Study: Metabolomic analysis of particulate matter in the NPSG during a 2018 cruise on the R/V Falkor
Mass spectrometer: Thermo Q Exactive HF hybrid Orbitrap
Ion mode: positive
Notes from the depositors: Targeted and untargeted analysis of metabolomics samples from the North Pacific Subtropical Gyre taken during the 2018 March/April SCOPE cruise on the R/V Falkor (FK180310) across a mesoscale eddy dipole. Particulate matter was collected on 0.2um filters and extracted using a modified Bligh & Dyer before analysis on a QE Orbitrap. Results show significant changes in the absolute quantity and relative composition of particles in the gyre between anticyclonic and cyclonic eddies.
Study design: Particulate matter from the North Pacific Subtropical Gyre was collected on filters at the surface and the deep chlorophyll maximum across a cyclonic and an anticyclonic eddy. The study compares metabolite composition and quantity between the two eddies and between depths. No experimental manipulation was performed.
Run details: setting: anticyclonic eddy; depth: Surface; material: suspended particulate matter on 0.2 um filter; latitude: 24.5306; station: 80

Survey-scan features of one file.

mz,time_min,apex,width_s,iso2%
165.064,16.22,1.3e5,12,-
198.149,16.22,5.7e4,166,-
311.185,16.24,5.0e4,90,-
179.143,16.24,4.2e4,25,-
192.138,16.25,6.8e4,360,-
290.269,16.27,4.3e4,9,-
173.117,16.27,4.2e4,21,-
253.180,16.27,4.2e4,58,-
219.989,16.28,1.7e5,4,-
272.970,16.28,1.7e5,4,-
236.953,16.28,7.4e4,13,-
209.154,16.28,5.7e4,124,-
126.103,16.28,4.9e4,33,-
102.067,16.28,4.2e4,22,-
95.049,16.30,6.6e4,5,-
177.055,16.30,5.1e4,225,-
273.133,16.30,4.4e4,88,-
160.097,16.31,4.2e4,15,-
126.035,16.34,4.8e4,198,-
239.164,16.34,4.3e4,74,-
374.217,16.36,5.3e4,90,-
332.170,16.40,5.1e4,23,-
222.149,16.40,5.1e4,59,-
149.133,16.40,4.3e4,6,-
177.091,16.42,4.4e4,114,-
360.238,16.48,4.9e4,22,-
173.081,16.48,4.7e4,143,-
143.004,16.48,4.7e4,128,-
153.102,16.49,4.5e4,14,-
226.021,16.51,1.7e5,322,-
95.049,16.51,7.1e4,13,-
223.097,16.51,6.8e4,107,-
168.102,16.51,6.5e4,155,-
151.148,16.51,5.4e4,169,-
406.243,16.51,4.5e4,69,-
225.149,16.51,4.3e4,49,-
360.202,16.51,4.3e4,50,-
382.244,16.51,4.2e4,80,-
126.041,16.52,1.9e5,368,-
152.047,16.52,6.5e4,155,-
311.185,16.52,5.2e4,59,-
142.002,16.54,6.3e4,310,-
394.244,16.54,4.7e4,70,-
95.049,16.59,7.1e4,8,-
246.134,16.60,5.1e4,84,-
297.049,16.60,4.4e4,13,-
94.547,16.62,3.0e5,20,-
145.934,16.62,4.5e4,49,-
199.006,16.63,2.0e5,344,-
184.075,16.63,7.7e4,105,-
108.081,16.65,5.6e4,195,-
142.048,16.65,4.2e4,25,-
85.065,16.68,5.0e4,204,-
176.026,16.68,4.2e4,8,-
172.133,16.69,7.3e4,118,-
185.026,16.69,7.0e4,275,-
128.071,16.69,5.6e4,213,-
316.176,16.69,4.5e4,80,-
95.050,16.71,7.9e4,23,-
332.170,16.77,4.4e4,11,-
165.064,16.78,1.2e5,6,-
175.119,16.83,2.4e5,35,-
184.057,16.83,6.4e4,214,-
236.953,16.83,4.3e4,36,-
418.244,16.84,5.2e4,34,-
224.128,16.84,4.6e4,71,-
227.212,16.84,4.4e4,26,-
352.233,16.86,4.3e4,66,-
137.060,16.86,4.2e4,29,-
196.133,16.90,5.3e4,21,-
315.180,16.90,4.6e4,58,-
212.986,16.93,9.0e4,323,-
242.020,16.96,5.8e4,258,-
214.144,16.96,4.2e4,100,-
210.113,16.98,5.0e4,140,-
290.269,16.98,4.6e4,15,-
238.035,16.98,4.5e4,25,-
112.062,16.98,4.3e4,15,-
183.036,16.99,4.6e4,16,-
140.004,17.01,2.2e5,337,-
227.018,17.01,1.9e5,238,-
130.159,17.01,8.6e4,264,-
437.997,17.01,7.0e4,275,-
105.954,17.01,4.4e4,23,-
364.197,17.02,4.5e4,72,-
284.004,17.04,4.2e4,19,-
104.908,17.05,4.3e4,17,-
271.008,17.09,9.4e4,286,-
103.956,17.09,9.2e4,585,-
95.049,17.10,6.5e4,9,-
438.998,17.10,4.3e4,15,-
183.033,17.13,5.4e4,170,-
94.546,17.15,3.0e5,89,-
496.917,17.15,4.9e4,18,-
278.212,17.18,4.7e4,38,-
299.149,17.18,4.5e4,15,-
95.546,17.22,4.7e4,58,-
352.197,17.22,4.5e4,46,-
114.956,17.22,4.3e4,9,-
241.019,17.27,1.8e5,252,-
